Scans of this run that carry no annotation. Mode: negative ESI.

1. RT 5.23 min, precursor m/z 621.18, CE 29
strong (>30%): 537.06
medium (5-30%): 519.21 551.07 561.10 579.10
weak (<5%): 449.11 477.08 533.18

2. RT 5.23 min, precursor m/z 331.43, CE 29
strong (>30%): 313.31
medium (5-30%): 314.33 331.25

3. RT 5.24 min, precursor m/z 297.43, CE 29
strong (>30%): 168.98 279.15
medium (5-30%): 252.19 280.20
weak (<5%): 140.98 142.01 169.91 171.06 182.91 184.99 251.16 253.18 295.13 297.18

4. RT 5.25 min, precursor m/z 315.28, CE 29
strong (>30%): 297.07
medium (5-30%): 298.11

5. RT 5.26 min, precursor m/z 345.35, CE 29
strong (>30%): 313.21 331.32
medium (5-30%): 314.20 332.34
weak (<5%): 327.31

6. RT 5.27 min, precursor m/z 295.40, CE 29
strong (>30%): 155.06 251.22 277.24
medium (5-30%): 125.00 138.95 141.00 150.97 156.07 170.94 184.98 235.11 252.18 259.22 278.22

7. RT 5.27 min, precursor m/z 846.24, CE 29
strong (>30%): 699.54 725.63 784.62
medium (5-30%): 726.58 769.45 783.93
weak (<5%): 561.34 698.93 770.52

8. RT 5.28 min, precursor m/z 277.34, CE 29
strong (>30%): 233.19
medium (5-30%): 234.16
weak (<5%): 191.99

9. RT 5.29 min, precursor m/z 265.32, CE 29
strong (>30%): 96.65
weak (<5%): 265.19

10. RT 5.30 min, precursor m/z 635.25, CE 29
strong (>30%): 551.02
medium (5-30%): 593.05
weak (<5%): 449.22 467.15 491.15 533.07 575.06

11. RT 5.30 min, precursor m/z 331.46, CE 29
strong (>30%): 313.23
medium (5-30%): 314.25 331.21

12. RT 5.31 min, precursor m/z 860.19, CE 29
strong (>30%): 699.41 725.48 784.63
medium (5-30%): 726.36 769.62
weak (<5%): 798.48

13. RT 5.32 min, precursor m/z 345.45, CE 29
strong (>30%): 313.39
medium (5-30%): 314.34 331.22 332.23

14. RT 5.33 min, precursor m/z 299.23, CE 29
strong (>30%): 170.92 172.04 253.23 280.28 281.25
medium (5-30%): 154.91 157.04 169.18 254.15 271.07 279.45 297.20 299.25
weak (<5%): 282.29

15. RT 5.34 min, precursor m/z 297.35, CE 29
strong (>30%): 171.01 279.21
medium (5-30%): 155.06 172.04 253.19 280.30
weak (<5%): 261.20 295.30

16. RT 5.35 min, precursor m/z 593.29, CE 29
strong (>30%): 509.02 551.07
medium (5-30%): 240.96 315.07
weak (<5%): 222.95 277.26 449.10 467.25 491.14 533.06

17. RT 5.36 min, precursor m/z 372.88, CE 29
strong (>30%): 311.28 341.40 359.37
medium (5-30%): 328.72 329.40 331.15 354.27 355.29
weak (<5%): 171.06 283.14 312.41 323.36 356.51 357.18

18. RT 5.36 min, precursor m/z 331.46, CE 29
strong (>30%): 313.28
medium (5-30%): 314.27 331.28

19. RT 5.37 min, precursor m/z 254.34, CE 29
strong (>30%): 254.40
medium (5-30%): 234.28
weak (<5%): 233.26 235.26 237.21

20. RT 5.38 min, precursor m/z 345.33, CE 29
strong (>30%): 313.35 331.28
medium (5-30%): 314.34 332.29

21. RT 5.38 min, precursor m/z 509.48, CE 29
strong (>30%): 254.30
medium (5-30%): 253.59
weak (<5%): 255.28

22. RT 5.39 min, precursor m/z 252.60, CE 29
strong (>30%): 232.30 233.21 252.36
medium (5-30%): 207.11 234.12
weak (<5%): 180.00 210.08 221.01

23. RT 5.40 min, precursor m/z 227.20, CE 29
strong (>30%): 227.15
weak (<5%): 180.93 198.17 208.09 209.01 210.06

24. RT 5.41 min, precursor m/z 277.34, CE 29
strong (>30%): 233.17 259.16 275.20
medium (5-30%): 179.16 234.22 260.19
weak (<5%): 205.21 219.04 257.07 261.13

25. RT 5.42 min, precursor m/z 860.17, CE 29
strong (>30%): 725.51 784.57
medium (5-30%): 698.95 699.70 726.59 727.76 769.51
weak (<5%): 581.39 603.30 783.15 798.74 824.82 826.52 841.15

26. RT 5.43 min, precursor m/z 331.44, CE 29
strong (>30%): 313.28 331.30
medium (5-30%): 314.24

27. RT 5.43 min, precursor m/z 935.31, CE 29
strong (>30%): 379.17 657.17
medium (5-30%): 277.19 397.15 675.20
weak (<5%): 305.13 415.27 565.41

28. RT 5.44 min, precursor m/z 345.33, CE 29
strong (>30%): 313.28 331.37
medium (5-30%): 314.30 332.41

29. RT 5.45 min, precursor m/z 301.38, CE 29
strong (>30%): 168.82 254.35 255.14 257.14 269.04 272.22 282.98 286.11 287.26 301.27
medium (5-30%): 213.30 273.28 284.10 285.32

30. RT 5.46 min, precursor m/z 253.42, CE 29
strong (>30%): 235.00 253.27
medium (5-30%): 236.28
weak (<5%): 82.78 142.82 160.70 209.06

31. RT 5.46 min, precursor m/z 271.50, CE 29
strong (>30%): 225.23
medium (5-30%): 226.22
weak (<5%): 253.17

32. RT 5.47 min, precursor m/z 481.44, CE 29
strong (>30%): 409.34
medium (5-30%): 244.96 410.33
weak (<5%): 253.29 425.21

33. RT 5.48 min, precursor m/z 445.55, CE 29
strong (>30%): 313.27 415.43
medium (5-30%): 191.04 295.30 314.27 331.36 332.45 416.47 427.43 428.48

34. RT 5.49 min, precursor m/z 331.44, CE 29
strong (>30%): 313.30 331.30
medium (5-30%): 314.30

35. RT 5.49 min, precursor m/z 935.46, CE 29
strong (>30%): 379.02 397.17 657.10 675.27
medium (5-30%): 277.15
weak (<5%): 287.12 305.26 361.09 415.30 565.44

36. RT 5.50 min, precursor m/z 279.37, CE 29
strong (>30%): 261.15
medium (5-30%): 262.23 276.24 279.18
weak (<5%): 234.18 235.25 243.18 247.09 248.21 259.04

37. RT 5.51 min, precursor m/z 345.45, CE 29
strong (>30%): 313.31 331.32
medium (5-30%): 314.21 332.31

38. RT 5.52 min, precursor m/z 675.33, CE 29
strong (>30%): 397.23 415.24
medium (5-30%): 235.06 305.12
weak (<5%): 277.34 287.08 641.67

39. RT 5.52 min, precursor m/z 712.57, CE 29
strong (>30%): 532.49 550.55
medium (5-30%): 271.16 533.47 551.63
weak (<5%): 306.23 579.57

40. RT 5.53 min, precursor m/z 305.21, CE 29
strong (>30%): 287.22

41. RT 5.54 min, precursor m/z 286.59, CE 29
strong (>30%): 239.16 265.52 266.35 267.32 286.52
medium (5-30%): 108.86 137.16 148.99 150.81 217.12 240.26 243.17 245.26 269.42

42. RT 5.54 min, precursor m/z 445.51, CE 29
strong (>30%): 313.27 415.34
medium (5-30%): 190.99 314.21 331.17 332.24 416.39 427.37
weak (<5%): 295.37 428.46

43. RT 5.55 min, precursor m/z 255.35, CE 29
strong (>30%): 255.26
medium (5-30%): 237.26
weak (<5%): 238.27

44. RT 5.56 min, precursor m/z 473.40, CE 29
strong (>30%): 473.36
medium (5-30%): 205.13 457.37 458.34
weak (<5%): 206.12 267.13 268.10 401.42 416.42 417.39 443.33 444.42 459.32

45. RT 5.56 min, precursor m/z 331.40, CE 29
strong (>30%): 313.33
medium (5-30%): 314.32 331.28

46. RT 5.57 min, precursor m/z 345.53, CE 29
strong (>30%): 313.25 331.31
medium (5-30%): 314.23 332.32

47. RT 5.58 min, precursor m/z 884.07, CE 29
strong (>30%): 722.70 749.43 808.58
medium (5-30%): 535.36 723.60 807.84 820.48 822.62 846.49
weak (<5%): 589.49 605.60 761.20 785.57 810.87

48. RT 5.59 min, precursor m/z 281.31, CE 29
strong (>30%): 263.27 281.28
medium (5-30%): 261.62 262.63 264.23
weak (<5%): 155.19 217.49 237.50 238.21 239.08 245.16 251.08 265.24 266.22

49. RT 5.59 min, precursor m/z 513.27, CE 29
strong (>30%): 277.19
medium (5-30%): 253.17

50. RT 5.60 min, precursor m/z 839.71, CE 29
strong (>30%): 559.29 561.35
medium (5-30%): 560.36 562.47
weak (<5%): 579.38

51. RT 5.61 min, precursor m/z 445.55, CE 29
strong (>30%): 313.28 415.39
medium (5-30%): 190.97 295.31 314.32 331.27 416.41 427.44 428.42
weak (<5%): 332.38

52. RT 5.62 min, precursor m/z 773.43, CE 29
strong (>30%): 277.09
medium (5-30%): 513.10 641.68
weak (<5%): 642.75

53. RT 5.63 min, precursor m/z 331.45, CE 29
strong (>30%): 313.28
medium (5-30%): 314.25 331.30

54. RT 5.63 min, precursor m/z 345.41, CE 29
strong (>30%): 313.23 331.33
medium (5-30%): 314.28 332.32

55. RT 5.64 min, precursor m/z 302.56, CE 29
strong (>30%): 275.20 282.37 285.27
medium (5-30%): 197.00 253.28 255.27 257.37 259.24 281.43 283.34 302.50
weak (<5%): 205.20 254.24 271.46

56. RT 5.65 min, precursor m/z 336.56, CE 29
strong (>30%): 315.44 317.28 318.47 319.34
medium (5-30%): 227.14 236.98 249.21 280.40 290.62 291.81 293.19 299.05 316.58 320.25

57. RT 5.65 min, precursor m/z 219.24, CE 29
strong (>30%): 219.10
medium (5-30%): 132.84 133.93 146.90 147.91
weak (<5%): 134.90 149.03 161.98 175.95 189.03 190.01 203.02 203.97 205.13

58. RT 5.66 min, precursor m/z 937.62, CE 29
strong (>30%): 555.27 907.66 908.61
medium (5-30%): 905.57
weak (<5%): 497.27 540.28 628.32

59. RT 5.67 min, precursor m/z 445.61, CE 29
strong (>30%): 313.22 415.39
medium (5-30%): 190.94 295.31 314.31 331.23 332.35 416.47 427.40 428.34

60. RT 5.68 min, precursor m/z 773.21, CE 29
strong (>30%): 277.25
medium (5-30%): 513.30

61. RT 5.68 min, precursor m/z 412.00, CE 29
strong (>30%): 253.19 275.12 339.28 365.10 367.40 368.34 393.32
medium (5-30%): 283.23 366.41 369.31 383.66 392.42 394.41 395.29

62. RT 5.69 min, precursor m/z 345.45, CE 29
strong (>30%): 313.29 331.21
medium (5-30%): 314.32 332.28

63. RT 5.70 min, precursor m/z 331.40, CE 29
strong (>30%): 313.38
medium (5-30%): 314.37 331.25

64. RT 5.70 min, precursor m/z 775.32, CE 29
strong (>30%): 277.19
medium (5-30%): 278.15 513.12

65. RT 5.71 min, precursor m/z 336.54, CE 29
strong (>30%): 316.70 317.41 318.92
medium (5-30%): 149.95 232.94 233.93 265.17 290.36 291.14 293.23 303.78 315.40 319.85 322.28

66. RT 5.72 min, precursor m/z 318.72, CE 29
strong (>30%): 298.50 318.52
medium (5-30%): 285.25 297.48 299.44
weak (<5%): 289.17 303.16

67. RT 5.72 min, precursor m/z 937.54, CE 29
strong (>30%): 555.34 907.51
medium (5-30%): 905.58 908.56
weak (<5%): 318.58 497.27 540.35 628.31

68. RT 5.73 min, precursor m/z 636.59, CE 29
strong (>30%): 316.54 317.59 318.48 505.50
medium (5-30%): 333.13 339.46 367.14 382.39 503.46 603.37 617.72
weak (<5%): 395.55 607.41 619.07

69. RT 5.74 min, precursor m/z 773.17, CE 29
strong (>30%): 277.19
medium (5-30%): 513.14
weak (<5%): 641.77

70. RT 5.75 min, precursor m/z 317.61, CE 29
strong (>30%): 298.48
medium (5-30%): 246.19 297.52 317.62
weak (<5%): 296.52

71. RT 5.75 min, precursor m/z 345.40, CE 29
strong (>30%): 313.31 331.34
medium (5-30%): 314.29 332.29

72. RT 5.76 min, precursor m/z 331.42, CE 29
strong (>30%): 313.35
medium (5-30%): 314.41 331.21

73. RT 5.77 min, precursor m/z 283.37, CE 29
strong (>30%): 265.23 283.27
medium (5-30%): 264.38 266.39

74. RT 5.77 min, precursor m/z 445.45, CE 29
strong (>30%): 313.25 415.33
medium (5-30%): 190.96 295.33 314.23 331.21 332.25 416.40 427.36
weak (<5%): 191.94 428.31

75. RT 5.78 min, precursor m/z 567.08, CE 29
strong (>30%): 283.34
weak (<5%): 477.39 535.54 549.48

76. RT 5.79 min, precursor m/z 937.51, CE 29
strong (>30%): 555.26 907.57
medium (5-30%): 905.48 908.64
weak (<5%): 379.10 497.36 540.37 628.25 657.16

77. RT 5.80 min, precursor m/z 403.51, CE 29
strong (>30%): 313.33 387.27 388.32
medium (5-30%): 148.88 314.38 331.30
weak (<5%): 332.28 385.40

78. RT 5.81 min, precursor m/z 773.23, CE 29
strong (>30%): 277.22
medium (5-30%): 513.03 641.62

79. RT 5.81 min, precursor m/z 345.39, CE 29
strong (>30%): 313.35 331.20
medium (5-30%): 314.33 332.24

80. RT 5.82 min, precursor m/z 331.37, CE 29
strong (>30%): 313.32
medium (5-30%): 314.29 331.32

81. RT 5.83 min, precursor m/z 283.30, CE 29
strong (>30%): 265.16 283.24
medium (5-30%): 220.90 238.17 239.19 255.26 264.18 266.13
weak (<5%): 196.83 207.14 223.24 237.12 240.16 254.24

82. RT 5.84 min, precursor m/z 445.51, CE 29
strong (>30%): 313.32 415.42
medium (5-30%): 191.05 295.16 314.39 331.25 332.26 416.39 427.46
weak (<5%): 428.48

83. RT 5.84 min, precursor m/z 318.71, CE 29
strong (>30%): 285.30 298.47 299.42 303.25 318.42
medium (5-30%): 245.26 273.16 275.33 284.57 286.30 287.37 290.30 297.43 304.09

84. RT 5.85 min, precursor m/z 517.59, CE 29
strong (>30%): 385.37 427.47 428.51
medium (5-30%): 281.25 386.47 517.44
weak (<5%): 279.19 280.21 341.35 384.43 487.38 488.50

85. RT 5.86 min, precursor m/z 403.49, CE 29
strong (>30%): 313.29 387.39
medium (5-30%): 148.86 314.38 331.31 388.28
weak (<5%): 332.36

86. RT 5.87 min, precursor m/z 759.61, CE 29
strong (>30%): 627.59 628.63

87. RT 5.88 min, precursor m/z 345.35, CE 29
strong (>30%): 313.31 331.32
medium (5-30%): 314.28 332.38

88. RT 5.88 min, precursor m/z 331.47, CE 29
strong (>30%): 313.28
medium (5-30%): 314.27 331.31

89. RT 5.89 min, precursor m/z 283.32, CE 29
strong (>30%): 238.90 265.23 283.28
medium (5-30%): 151.02 195.04 211.18 264.17 266.28
weak (<5%): 199.15 208.91 225.16 237.47 254.31 269.06

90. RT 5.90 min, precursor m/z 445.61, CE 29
strong (>30%): 313.30 415.45
medium (5-30%): 191.05 295.20 314.33 331.33 416.39 427.43 428.48
weak (<5%): 332.32

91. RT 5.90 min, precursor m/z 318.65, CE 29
strong (>30%): 285.18 298.42 303.42
medium (5-30%): 259.11 273.26 275.26 286.20 287.33 291.23 297.40 299.26 301.25 304.41 318.42

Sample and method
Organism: Nicotiana tabacum
Preparation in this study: Lyophilized leaf (6 mg) extracted in methanol with recovery standards on a MicroLab STAR system; split for LC and GC. LC-MS on Thermo LTQ in positive and negative ion modes.
This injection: material: leaf; strain: White Burley; method: LC-MS negative ion mode, Thermo LTQ
Dataset: M-CMV infected Nicotiana tabacum
Repository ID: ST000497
